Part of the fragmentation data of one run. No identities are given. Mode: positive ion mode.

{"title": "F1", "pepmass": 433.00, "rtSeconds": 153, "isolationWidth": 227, "ions": [[55.0546,7519],[59.0607,9999],[98.9876,6874],[100.1156,2497],[136.0619,3635],[210.1490,8632],[215.0973,3393],[228.1596,4030],[337.2124,3188],[395.2155,2612]]}

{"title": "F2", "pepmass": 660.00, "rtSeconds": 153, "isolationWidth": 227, "ions": [[59.0607,3427],[73.0469,4975],[91.0626,9999],[100.1156,4997],[136.0620,5302],[167.0556,4218],[203.0318,3784],[225.0432,3440],[237.0793,5732],[371.1020,3034]]}

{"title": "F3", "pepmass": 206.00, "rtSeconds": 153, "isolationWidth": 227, "ions": [[55.0546,4238],[79.0591,4328],[95.0536,3950],[98.9788,3764],[100.1156,4316],[107.0505,3305],[135.0441,6401],[136.0510,4052],[136.0620,5629],[163.0391,9999]]}

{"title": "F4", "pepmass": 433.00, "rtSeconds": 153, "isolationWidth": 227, "ions": [[55.0546,7807],[59.0607,9999],[91.0595,2671],[98.9877,7411],[136.0620,4272],[210.1491,9496],[215.0974,3498],[228.1597,4316],[337.2123,3523],[395.2157,3303]]}

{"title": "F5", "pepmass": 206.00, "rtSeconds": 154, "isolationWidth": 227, "ions": [[51.0233,3708],[55.0546,4526],[79.0591,3925],[95.0535,4040],[98.9788,3879],[100.1156,4472],[135.0441,6323],[136.0509,3806],[136.0620,6147],[163.0390,9999]]}

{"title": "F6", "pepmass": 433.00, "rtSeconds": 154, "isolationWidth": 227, "ions": [[55.0546,7250],[59.0607,9237],[91.0595,2553],[98.9877,6713],[136.0620,3703],[210.1491,9999],[215.0973,3391],[228.1597,4189],[337.2124,3327],[395.2155,3142]]}

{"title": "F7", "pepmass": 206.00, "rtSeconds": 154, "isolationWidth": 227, "ions": [[51.0234,4108],[55.0546,5952],[79.0591,4272],[95.0536,4448],[98.9789,4209],[100.1156,4577],[135.0442,5927],[136.0510,4411],[136.0620,7197],[163.0391,9999]]}

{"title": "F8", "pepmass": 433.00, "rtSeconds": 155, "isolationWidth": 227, "ions": [[55.0546,8144],[59.0607,9999],[98.9877,7294],[100.1156,2359],[136.0620,4057],[210.1491,9613],[215.0973,3386],[228.1597,4548],[337.2123,3388],[395.2155,3115]]}

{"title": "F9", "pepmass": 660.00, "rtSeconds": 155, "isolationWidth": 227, "ions": [[59.0607,3379],[73.0470,4023],[91.0626,9999],[100.1156,5283],[136.0620,5888],[167.0555,4174],[182.1546,3181],[203.0316,3405],[237.0794,5693],[371.1017,3864]]}

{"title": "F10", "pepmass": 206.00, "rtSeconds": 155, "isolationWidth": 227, "ions": [[55.0546,7070],[59.0607,5410],[79.0591,5463],[95.0535,5732],[98.9788,6122],[100.1155,6816],[135.0441,6967],[136.0509,6259],[136.0619,9682],[163.0390,9999]]}

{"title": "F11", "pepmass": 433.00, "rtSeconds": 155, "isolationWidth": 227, "ions": [[55.0546,7900],[59.0607,9584],[91.0595,2639],[98.9876,7597],[136.0619,4030],[210.1490,9999],[215.0971,3603],[228.1596,3999],[337.2122,3562],[395.2154,3401]]}

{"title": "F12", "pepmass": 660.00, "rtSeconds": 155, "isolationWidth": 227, "ions": [[73.0470,4016],[91.0626,9999],[100.1156,3469],[136.0619,5629],[164.9207,2793],[167.0555,4653],[225.0430,3383],[237.0798,5527],[299.0617,3388],[371.1016,2756]]}

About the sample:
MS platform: Q Exactive HF-X
Preparation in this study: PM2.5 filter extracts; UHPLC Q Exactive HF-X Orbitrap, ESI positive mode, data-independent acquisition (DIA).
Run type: standard
Method: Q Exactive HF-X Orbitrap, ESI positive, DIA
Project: MCOH LC-Orbitrap HRMS ESI+ POC Dataset
